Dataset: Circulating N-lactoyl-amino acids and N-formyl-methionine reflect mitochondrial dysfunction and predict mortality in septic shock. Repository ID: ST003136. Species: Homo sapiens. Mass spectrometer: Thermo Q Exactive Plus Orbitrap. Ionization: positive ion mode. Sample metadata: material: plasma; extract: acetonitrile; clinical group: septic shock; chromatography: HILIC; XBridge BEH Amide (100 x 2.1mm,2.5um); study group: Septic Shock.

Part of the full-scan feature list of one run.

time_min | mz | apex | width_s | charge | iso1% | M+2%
3.70 | 713.067 | 5.8e6 | 24 | 1 | 12 | 78
3.70 | 711.070 | 4.8e6 | 26 | 1 | 11 | -
3.70 | 338.050 | 3.2e6 | 22 | - | - | -
3.70 | 304.212 | 2.7e6 | 8 | 1 | 16 | -
3.70 | 709.073 | 2.5e6 | 23 | 1 | 11 | -
3.70 | 717.061 | 2.5e6 | 23 | 1 | 8 | 44
3.70 | 446.053 | 2.0e6 | 22 | - | - | -
3.70 | 444.056 | 1.7e6 | 22 | - | - | -
3.70 | 336.053 | 1.7e6 | 22 | - | - | -
3.70 | 499.056 | 1.2e6 | 23 | - | - | -
3.72 | 265.118 | 9.0e7 | 5 | 1 | 14 | 1
3.72 | 130.050 | 9.9e6 | 5 | 1 | 5 | -
3.72 | 414.300 | 2.8e6 | 5 | 1 | 30 | 4
3.72 | 340.047 | 2.5e6 | 23 | - | - | -
3.72 | 84.044 | 2.2e6 | 5 | 1 | 6 | -
3.72 | 248.092 | 2.1e6 | 5 | 1 | 16 | -
3.72 | 129.066 | 1.3e6 | 6 | 1 | 5 | -
3.72 | 247.108 | 1.3e6 | 5 | 1 | 16 | -
3.72 | 147.076 | 1.2e6 | 6 | 1 | 6 | -
3.76 | 313.085 | 4.1e6 | 5 | 1 | 16 | -
3.78 | 130.061 | 2.9e6 | 7 | 1 | 4 | 4
3.78 | 268.075 | 1.5e6 | 8 | 1 | 12 | -
3.80 | 255.227 | 3.6e7 | 7 | 1 | 12 | 1
3.80 | 286.140 | 6.8e6 | 8 | 1 | 12 | 1
3.86 | 146.027 | 4.7e6 | 5 | - | - | -
3.86 | 95.085 | 3.0e6 | 4 | 1 | 12 | -
3.86 | 201.033 | 1.3e6 | 5 | - | - | -
3.88 | 240.629 | 7.6e6 | 6 | 2 | 31 | -
3.88 | 119.086 | 4.2e6 | 5 | 1 | 8 | -
3.88 | 480.250 | 3.4e6 | 6 | 1 | 28 | 5
3.88 | 494.266 | 3.3e6 | 13 | 1 | 32 | -
3.88 | 246.170 | 2.6e6 | 11 | 1 | 10 | -
3.88 | 436.244 | 1.2e6 | 5 | 1 | 27 | -
3.90 | 172.133 | 8.1e8 | 8 | 1 | 10 | -
3.90 | 154.123 | 6.2e7 | 8 | 1 | 9 | -
3.90 | 137.096 | 6.2e6 | 8 | 1 | 11 | -
3.90 | 91.054 | 3.7e6 | 8 | 1 | 6 | -
3.90 | 109.101 | 2.8e6 | 8 | 1 | 9 | -
3.90 | 155.107 | 2.5e6 | 8 | 1 | 11 | -
3.90 | 93.070 | 1.4e6 | 8 | 1 | 9 | -
3.92 | 194.115 | 1.9e7 | 7 | 1 | 9 | -
3.92 | 343.259 | 1.0e7 | 5 | 1 | 20 | 2
3.92 | 173.130 | 2.8e6 | 8 | - | - | -
3.92 | 210.089 | 2.5e6 | 7 | 1 | 11 | 10
3.92 | 365.241 | 1.9e6 | 6 | 1 | 16 | -
3.92 | 216.097 | 1.7e6 | 6 | - | - | -
3.92 | 230.186 | 1.6e6 | 8 | 1 | 14 | -
3.92 | 574.185 | 1.4e6 | 6 | 1 | 29 | -
3.94 | 95.085 | 4.6e6 | 7 | 1 | 8 | -
3.94 | 172.145 | 1.2e6 | 7 | - | - | -
3.94 | 235.142 | 1.2e6 | 6 | 1 | 14 | -
3.96 | 637.442 | 2.6e6 | 5 | 1 | 40 | -
3.98 | 466.316 | 1.3e6 | 5 | 1 | 27 | -
4.00 | 118.123 | 6.4e6 | 5 | 1 | 7 | -
4.00 | 87.055 | 3.4e6 | 6 | 1 | 3 | -
4.02 | 522.154 | 1.5e6 | 6 | 1 | 26 | -
4.02 | 414.148 | 1.5e6 | 8 | 1 | 23 | 3
4.08 | 205.097 | 3.3e7 | 7 | 1 | 12 | 1
4.08 | 188.071 | 2.1e7 | 7 | 1 | 12 | 1
4.08 | 249.061 | 2.6e6 | 7 | 1 | 12 | -
4.10 | 175.071 | 2.0e7 | 7 | 1 | 6 | 1
4.10 | 103.054 | 9.3e6 | 5 | 1 | 8 | -
4.10 | 227.079 | 6.5e6 | 7 | 1 | 12 | -
4.10 | 243.053 | 4.7e6 | 7 | 1 | 12 | 7
4.10 | 118.065 | 2.2e6 | 8 | 1 | 10 | 16
4.12 | 166.086 | 2.8e8 | 6 | 1 | 10 | -
4.12 | 120.081 | 1.2e8 | 6 | 1 | 0 | 1
4.12 | 259.050 | 6.5e7 | 5 | 1 | 8 | 4
4.12 | 121.084 | 1.0e7 | 6 | 1 | 4 | -
4.12 | 192.105 | 6.9e6 | 6 | 1 | 8 | 5
4.12 | 175.079 | 4.2e6 | 6 | 1 | 8 | 6
4.12 | 210.050 | 3.0e6 | 8 | 1 | 9 | -
4.12 | 281.031 | 2.7e6 | 5 | - | - | -
4.12 | 149.060 | 2.5e6 | 6 | 1 | 10 | -
4.12 | 131.049 | 2.4e6 | 6 | 1 | 12 | -
4.12 | 118.086 | 1.9e6 | 13 | - | - | -
4.12 | 107.049 | 1.6e6 | 7 | 1 | 6 | -
4.12 | 126.012 | 1.2e6 | 5 | - | - | -
4.14 | 235.173 | 4.3e7 | 6 | 1 | 11 | 1
4.14 | 209.092 | 6.8e6 | 6 | 1 | 10 | -
4.14 | 231.074 | 3.4e6 | 6 | 1 | 9 | -
4.14 | 192.065 | 1.3e6 | 8 | 1 | 11 | -
4.16 | 281.113 | 2.0e6 | 6 | 1 | 11 | -
4.16 | 303.095 | 1.9e6 | 6 | 1 | 14 | -
4.18 | 232.154 | 8.6e6 | 8 | 1 | 11 | -
4.18 | 86.096 | 2.3e6 | 7 | - | - | -
4.19 | 173.092 | 1.5e6 | 8 | 1 | 8 | -
4.21 | 246.108 | 3.1e6 | 7 | 1 | 9 | -
4.23 | 86.096 | 7.2e7 | 3 | 1 | 0 | -
4.23 | 94.065 | 1.4e6 | 9 | 1 | 6 | -
4.23 | 176.066 | 1.3e6 | 5 | - | - | -
4.25 | 132.102 | 2.7e8 | 7 | 1 | 0 | -
4.25 | 133.105 | 1.9e7 | 7 | 1 | 2 | -
4.25 | 799.843 | 2.8e6 | 9 | 1 | 18 | 3
4.25 | 290.135 | 1.2e6 | 13 | - | - | -
4.27 | 86.096 | 8.2e7 | 5 | 1 | 0 | -
4.27 | 87.100 | 4.8e6 | 6 | 1 | 2 | -
4.29 | 908.956 | 1.3e7 | 7 | 1 | 25 | 5
4.31 | 794.888 | 9.8e6 | 7 | 1 | 19 | 3
4.31 | 777.861 | 3.5e6 | 7 | 1 | 20 | 4
4.31 | 212.103 | 1.5e6 | 6 | 1 | 8 | -
4.33 | 481.132 | 7.3e6 | 10 | 1 | 20 | 8
4.33 | 267.059 | 1.5e6 | 12 | - | - | -
4.35 | 241.070 | 7.7e6 | 7 | 2 | 21 | -
4.35 | 191.114 | 4.4e6 | 6 | 1 | 7 | -
4.35 | 503.114 | 2.1e6 | 7 | 1 | 21 | 9
4.35 | 276.181 | 2.0e6 | 6 | 1 | 14 | -
4.37 | 133.061 | 1.9e7 | 7 | 1 | 5 | 1
4.37 | 202.119 | 6.4e6 | 8 | 1 | 9 | 1
4.37 | 155.043 | 2.9e6 | 7 | 1 | 4 | -
4.37 | 142.086 | 1.4e6 | 7 | 1 | 7 | -
4.39 | 246.108 | 9.6e6 | 5 | 1 | 10 | 1
4.39 | 242.100 | 8.9e6 | 6 | 1 | 9 | -
4.39 | 220.118 | 8.8e6 | 5 | 1 | 9 | -
4.39 | 114.055 | 2.5e6 | 7 | 1 | 5 | -
4.41 | 104.107 | 6.7e6 | 5 | - | - | -
4.41 | 100.076 | 2.5e6 | 5 | - | - | -
4.41 | 160.097 | 1.2e6 | 5 | - | - | -
4.43 | 133.105 | 9.4e6 | 6 | 1 | 6 | -
4.43 | 132.098 | 1.2e6 | 5 | - | - | -
4.45 | 86.096 | 6.8e7 | 5 | 1 | 6 | -
4.45 | 130.086 | 2.5e7 | 5 | 1 | 6 | 1
4.45 | 172.097 | 4.0e6 | 8 | 1 | 9 | -
4.45 | 84.081 | 3.7e6 | 6 | 1 | 6 | 3
4.47 | 348.103 | 3.3e6 | 7 | 1 | 14 | -
4.47 | 186.112 | 2.0e6 | 6 | 1 | 12 | -
4.51 | 104.107 | 2.4e8 | 10 | 1 | 0 | -
4.51 | 105.110 | 1.3e7 | 10 | 1 | 3 | -
4.51 | 244.079 | 5.2e6 | 7 | 1 | 9 | 1
4.51 | 86.060 | 4.1e6 | 4 | 1 | 7 | -
4.51 | 175.058 | 1.2e6 | 6 | - | - | -
4.51 | 184.058 | 1.2e6 | 6 | - | - | -
4.53 | 139.050 | 1.4e7 | 6 | 1 | 6 | -
4.53 | 168.063 | 4.5e6 | 5 | 1 | 7 | -
4.53 | 146.081 | 3.4e6 | 5 | 1 | 8 | -
4.55 | 86.060 | 7.2e6 | 5 | 1 | 4 | -
4.57 | 221.158 | 2.1e7 | 6 | 1 | 10 | 1
4.57 | 150.058 | 2.0e7 | 6 | 1 | 6 | 4
4.57 | 218.139 | 6.4e6 | 6 | 1 | 11 | -
4.57 | 133.032 | 5.2e6 | 6 | 1 | 5 | 4
4.57 | 104.053 | 1.9e6 | 8 | - | - | -
4.57 | 255.634 | 1.5e6 | 7 | 2 | 27 | -
4.59 | 86.096 | 5.5e6 | 6 | - | - | -
4.59 | 374.035 | 3.2e6 | 13 | 1 | 14 | 9
4.59 | 519.088 | 1.2e6 | 6 | 1 | 21 | 14
4.61 | 241.070 | 8.3e7 | 7 | 2 | 21 | -
4.61 | 481.132 | 8.1e7 | 6 | 1 | 21 | 8
4.61 | 503.114 | 7.5e6 | 12 | 1 | 22 | 7
4.61 | 242.068 | 6.6e6 | 7 | 2 | 21 | -
4.61 | 396.043 | 1.2e6 | 6 | 1 | 17 | -
4.61 | 418.025 | 1.2e6 | 11 | 1 | 13 | 9
4.63 | 118.081 | 3.6e6 | 5 | - | - | -
4.63 | 119.083 | 1.9e6 | 5 | 1 | 9 | 5
4.63 | 598.211 | 1.7e6 | 5 | 1 | 29 | -
4.65 | 235.165 | 8.8e7 | 6 | 1 | 11 | 1
4.65 | 257.147 | 3.6e7 | 6 | 1 | 11 | 1
4.65 | 221.186 | 1.6e7 | 7 | 1 | 10 | -
4.65 | 261.181 | 3.5e6 | 6 | 1 | 16 | -
4.65 | 273.121 | 1.7e6 | 6 | 1 | 14 | -
4.67 | 118.086 | 5.6e8 | 8 | 1 | 0 | -
4.67 | 119.090 | 3.1e7 | 8 | 1 | 8 | -
4.67 | 140.068 | 1.5e7 | 7 | 1 | 6 | -
4.67 | 156.042 | 1.7e6 | 8 | 1 | 6 | 8
4.71 | 144.102 | 1.5e7 | 10 | 1 | 8 | -
4.71 | 118.082 | 2.7e6 | 10 | - | - | -
4.73 | 176.139 | 1.2e7 | 8 | 1 | 8 | -
4.77 | 104.107 | 1.4e8 | 6 | 1 | 0 | -
4.77 | 411.049 | 3.5e6 | 7 | 1 | 12 | -
4.79 | 182.081 | 5.9e7 | 6 | 1 | 10 | -
4.79 | 165.055 | 1.0e7 | 6 | 1 | 10 | -
4.79 | 136.076 | 9.9e6 | 6 | 1 | 9 | -
4.79 | 123.044 | 3.5e6 | 6 | 1 | 6 | -
4.79 | 119.049 | 1.6e6 | 6 | - | - | -
4.79 | 380.095 | 1.5e6 | 6 | 1 | 21 | -
4.79 | 391.101 | 1.4e6 | 6 | - | - | -
4.81 | 203.053 | 1.7e7 | 6 | 1 | 6 | -
4.81 | 180.049 | 2.4e6 | 6 | - | - | -
4.83 | 138.055 | 3.8e7 | 6 | 1 | 8 | -
4.83 | 72.081 | 1.3e7 | 4 | 1 | 9 | -
4.83 | 152.071 | 6.6e6 | 4 | 1 | 14 | -
4.83 | 174.087 | 4.8e6 | 6 | 1 | 6 | -
4.83 | 122.081 | 1.7e6 | 12 | 1 | 6 | -
4.83 | 372.066 | 1.3e6 | 6 | 1 | 13 | -
4.83 | 246.108 | 1.2e6 | 7 | 1 | 11 | -
4.85 | 350.085 | 3.9e7 | 6 | 1 | 15 | 2
4.85 | 366.058 | 1.3e7 | 8 | 1 | 16 | 6
4.85 | 509.177 | 9.3e6 | 6 | 1 | 25 | 5
4.85 | 335.653 | 2.1e6 | 7 | 2 | 34 | -
4.85 | 677.180 | 1.3e6 | 6 | 1 | 30 | -
4.87 | 445.182 | 4.2e7 | 5 | 1 | 20 | 4
4.87 | 345.129 | 1.6e7 | 7 | 1 | 15 | 2
4.87 | 148.097 | 1.3e7 | 6 | 1 | 7 | -
4.87 | 386.156 | 1.2e7 | 6 | 1 | 14 | 2
4.87 | 475.192 | 1.0e7 | 5 | 1 | 23 | 4
4.87 | 328.103 | 6.5e6 | 7 | 1 | 16 | 2
4.87 | 485.163 | 2.9e6 | 6 | 1 | 19 | -
4.87 | 130.086 | 2.8e6 | 6 | - | - | -
4.87 | 74.024 | 1.2e6 | 6 | - | - | -
4.89 | 72.081 | 3.9e7 | 6 | 1 | 3 | -
4.89 | 119.090 | 9.6e6 | 5 | - | - | -
